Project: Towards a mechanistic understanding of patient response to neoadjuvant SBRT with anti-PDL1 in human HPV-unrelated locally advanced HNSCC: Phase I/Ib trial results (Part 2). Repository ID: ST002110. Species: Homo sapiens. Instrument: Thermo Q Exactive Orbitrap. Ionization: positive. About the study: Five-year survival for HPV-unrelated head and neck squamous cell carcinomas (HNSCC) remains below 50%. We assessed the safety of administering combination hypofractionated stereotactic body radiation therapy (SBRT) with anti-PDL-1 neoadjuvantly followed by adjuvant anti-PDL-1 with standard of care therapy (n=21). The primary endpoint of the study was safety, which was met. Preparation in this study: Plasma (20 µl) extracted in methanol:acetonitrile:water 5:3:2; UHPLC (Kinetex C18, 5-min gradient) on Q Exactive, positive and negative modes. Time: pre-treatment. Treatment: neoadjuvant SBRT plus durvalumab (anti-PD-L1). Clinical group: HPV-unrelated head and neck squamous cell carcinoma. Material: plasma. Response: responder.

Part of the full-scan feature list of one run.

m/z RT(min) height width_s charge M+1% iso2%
194.096 1.37 4.2e4 23 - - -
193.965 1.37 4.0e4 39 - - -
126.055 1.37 2.5e4 22 - - -
139.098 1.37 2.4e4 6 - - -
224.988 1.37 2.1e4 2 - - -
105.963 1.37 2.0e4 2 - - -
346.009 1.37 2.9e5 53 - - -
190.993 1.37 2.7e5 13 - - -
131.974 1.37 1.6e5 40 - - -
108.517 1.37 1.6e5 31 - - -
148.018 1.37 1.2e5 39 - - -
79.018 1.37 6.4e4 47 - - -
408.041 1.37 6.2e4 7 - - -
171.959 1.37 4.3e4 20 - - -
161.003 1.37 4.3e4 16 - - -
384.965 1.37 3.7e4 11 - - -
337.014 1.37 3.2e4 32 - - -
189.997 1.37 3.2e4 12 - - -
138.055 1.37 2.8e4 21 - - -
191.956 1.37 2.5e4 5 - - -
121.971 1.37 2.5e4 14 - - -
151.075 1.37 2.5e4 17 - - -
170.961 1.37 2.5e4 15 - - -
235.169 1.37 2.3e4 19 - - -
164.006 1.37 2.0e4 3 - - -
167.977 1.38 1.4e5 14 - - -
141.979 1.38 1.3e5 19 1 15 -
98.955 1.38 3.1e4 29 - - -
199.169 1.38 3.0e4 30 - - -
201.972 1.38 2.4e4 5 - - -
137.096 1.38 2.1e4 8 - - -
101.071 1.39 2.3e5 34 - - -
98.071 1.39 7.5e4 33 - - -
111.092 1.39 4.2e4 37 - - -
136.062 1.39 3.4e4 20 - - -
132.065 1.39 2.6e4 15 - - -
184.946 1.39 2.4e4 5 - - -
115.954 1.39 2.2e4 9 - - -
110.009 1.39 2.1e4 4 - - -
114.971 1.39 1.9e4 2 - - -
334.911 1.39 1.8e4 2 - - -
533.937 1.39 4.0e5 14 1 16 -
162.998 1.39 3.7e5 14 - - -
149.953 1.39 1.2e5 16 - - -
510.861 1.39 1.1e5 26 - - -
143.959 1.39 9.7e4 48 - - -
148.977 1.39 8.4e4 36 - - -
131.930 1.39 5.1e4 27 - - -
118.967 1.39 4.2e4 41 - - -
151.941 1.39 4.1e4 36 - - -
156.966 1.39 3.9e4 33 - - -
162.002 1.39 3.8e4 16 - - -
121.966 1.39 3.2e4 34 - - -
188.997 1.39 3.2e4 12 - - -
489.883 1.39 3.2e4 9 - - -
157.086 1.39 3.1e4 40 - - -
77.999 1.39 3.0e4 20 - - -
356.010 1.39 2.8e4 17 - - -
142.967 1.39 2.7e4 28 - - -
147.065 1.39 2.7e4 4 - - -
94.065 1.39 2.6e4 4 - - -
163.998 1.39 2.6e4 12 - - -
117.091 1.39 2.2e4 3 - - -
121.035 1.39 2.1e4 7 - - -
83.536 1.39 1.8e4 4 - - -
537.896 1.39 1.7e4 4 - - -
204.967 1.40 2.3e4 7 - - -
109.515 1.40 7.7e4 18 - - -
259.068 1.40 2.4e4 3 - - -
254.113 1.40 1.8e4 2 - - -
99.531 1.41 1.5e5 42 - - -
131.049 1.41 2.1e4 4 - - -
176.972 1.42 9.6e4 31 - - -
99.044 1.42 9.2e4 57 - - -
362.983 1.42 8.5e4 23 - - -
127.075 1.42 3.8e4 3 - - -
164.995 1.42 3.2e4 15 - - -
83.038 1.42 2.3e4 3 - - -
237.087 1.43 6.9e4 15 - - -
127.074 1.44 3.0e4 4 - - -
123.117 1.44 2.0e4 3 - - -
125.529 1.45 2.1e4 1 - - -
157.097 1.45 2.6e4 4 - - -
139.087 1.46 2.7e4 16 - - -
220.051 1.46 2.5e4 21 - - -
153.033 1.46 2.3e4 3 - - -
191.956 1.46 2.1e4 2 - - -
104.107 1.46 2.3e5 15 - - -
236.039 1.46 1.4e5 22 - - -
208.045 1.46 1.1e5 21 - - -
148.097 1.46 5.3e4 18 - - -
141.102 1.46 4.2e4 18 - - -
156.981 1.46 3.2e4 25 - - -
193.989 1.46 2.8e4 26 - - -
246.042 1.46 2.4e4 10 - - -
160.097 1.46 2.4e4 3 - - -
91.054 1.46 2.3e4 13 - - -
189.043 1.46 2.2e4 6 - - -
93.070 1.46 2.0e4 4 - - -
182.022 1.46 1.9e4 10 - - -
230.070 1.47 3.8e4 14 - - -
189.980 1.47 3.3e4 13 - - -
139.963 1.47 2.8e4 2 - - -
169.997 1.47 2.6e4 2 - - -
193.065 1.47 2.1e4 5 - - -
85.065 1.48 5.1e4 59 - - -
181.122 1.48 1.8e4 6 - - -
112.520 1.48 5.1e4 10 - - -
205.045 1.48 3.1e4 12 - - -
139.112 1.48 2.7e4 27 - - -
211.131 1.48 2.4e4 3 - - -
85.028 1.48 2.2e4 16 - - -
210.024 1.49 1.5e5 18 - - -
221.060 1.49 4.8e4 23 - - -
127.123 1.49 4.8e4 11 - - -
240.055 1.49 3.5e4 20 - - -
184.026 1.49 3.2e4 15 - - -
144.081 1.49 3.0e4 9 - - -
97.065 1.49 2.5e4 7 - - -
115.954 1.49 2.2e4 3 - - -
213.185 1.49 2.2e4 8 - - -
142.549 1.49 2.2e4 1 - - -
125.107 1.49 1.7e5 18 - - -
209.092 1.49 5.6e4 7 - - -
205.016 1.49 4.7e4 22 - - -
350.029 1.49 3.9e4 23 - - -
100.957 1.49 2.9e4 30 - - -
377.877 1.49 2.7e4 3 - - -
156.102 1.49 2.6e4 7 - - -
828.785 1.49 2.4e4 6 - - -
130.123 1.49 2.4e4 15 - - -
224.076 1.51 4.0e5 17 - - -
181.033 1.51 4.2e4 14 - - -
220.050 1.51 2.5e4 9 - - -
223.079 1.51 4.5e4 12 - - -
180.034 1.51 4.5e4 17 - - -
112.519 1.51 4.4e4 6 - - -
234.170 1.51 2.2e4 4 - - -
183.032 1.51 2.0e4 3 - - -
118.065 1.52 3.7e4 20 - - -
149.060 1.53 7.5e4 21 - - -
222.080 1.53 4.9e4 13 - - -
251.074 1.53 4.3e4 14 - - -
142.123 1.53 4.0e4 18 - - -
159.113 1.53 3.3e4 16 - - -
253.074 1.53 3.2e4 15 - - -
97.040 1.53 2.6e4 35 - - -
176.128 1.53 2.6e4 11 - - -
135.117 1.53 2.3e4 18 - - -
160.097 1.53 2.1e4 2 - - -
208.028 1.53 2.0e4 6 - - -
250.147 1.53 1.8e4 3 - - -
779.855 1.53 2.8e5 7 1 24 -
280.162 1.53 1.0e5 58 - - -
145.133 1.53 7.3e4 12 - - -
162.149 1.53 6.1e4 11 - - -
205.086 1.53 6.0e4 34 - - -
236.074 1.53 5.8e4 19 - - -
127.075 1.53 4.2e4 8 - - -
160.133 1.53 3.5e4 14 - - -
226.073 1.53 3.3e4 12 - - -
254.067 1.53 3.1e4 13 - - -
698.729 1.53 3.0e4 11 - - -
266.086 1.53 2.9e4 13 - - -
241.216 1.53 2.6e4 3 - - -
173.117 1.53 2.3e4 2 - - -
229.055 1.54 5.9e4 14 - - -
539.868 1.54 4.4e4 7 - - -
131.049 1.54 3.0e4 6 - - -
78.999 1.54 2.2e4 6 - - -
103.054 1.54 5.3e4 8 - - -
127.039 1.54 3.0e4 51 - - -
183.029 1.54 3.0e4 13 - - -
122.096 1.54 2.6e4 4 - - -
232.154 1.54 2.3e4 4 - - -
143.107 1.54 2.2e4 6 - - -
112.076 1.54 2.0e4 6 - - -
250.075 1.55 4.7e4 15 - - -
489.883 1.55 3.2e4 10 - - -
506.909 1.56 1.5e5 20 - - -
674.808 1.56 7.7e4 12 - - -
144.138 1.56 7.3e4 16 - - -
369.351 1.56 4.7e4 42 - - -
748.698 1.56 4.6e4 8 - - -
758.726 1.56 3.0e4 10 - - -
126.091 1.56 2.8e4 9 - - -
101.096 1.56 2.7e4 17 - - -
755.704 1.56 2.2e4 2 - - -
255.070 1.56 1.9e4 7 - - -
103.095 1.57 6.6e4 17 - - -
99.014 1.57 4.2e4 7 - - -
747.698 1.57 3.6e4 11 - - -
92.070 1.57 3.3e4 17 - - -
76.076 1.57 2.7e4 4 - - -
225.079 1.57 2.6e4 9 - - -
146.081 1.57 2.6e4 16 - - -
155.002 1.57 2.0e4 4 - - -
377.876 1.57 4.2e4 7 - - -
181.993 1.57 3.0e4 3 - - -
183.032 1.57 1.9e4 3 - - -
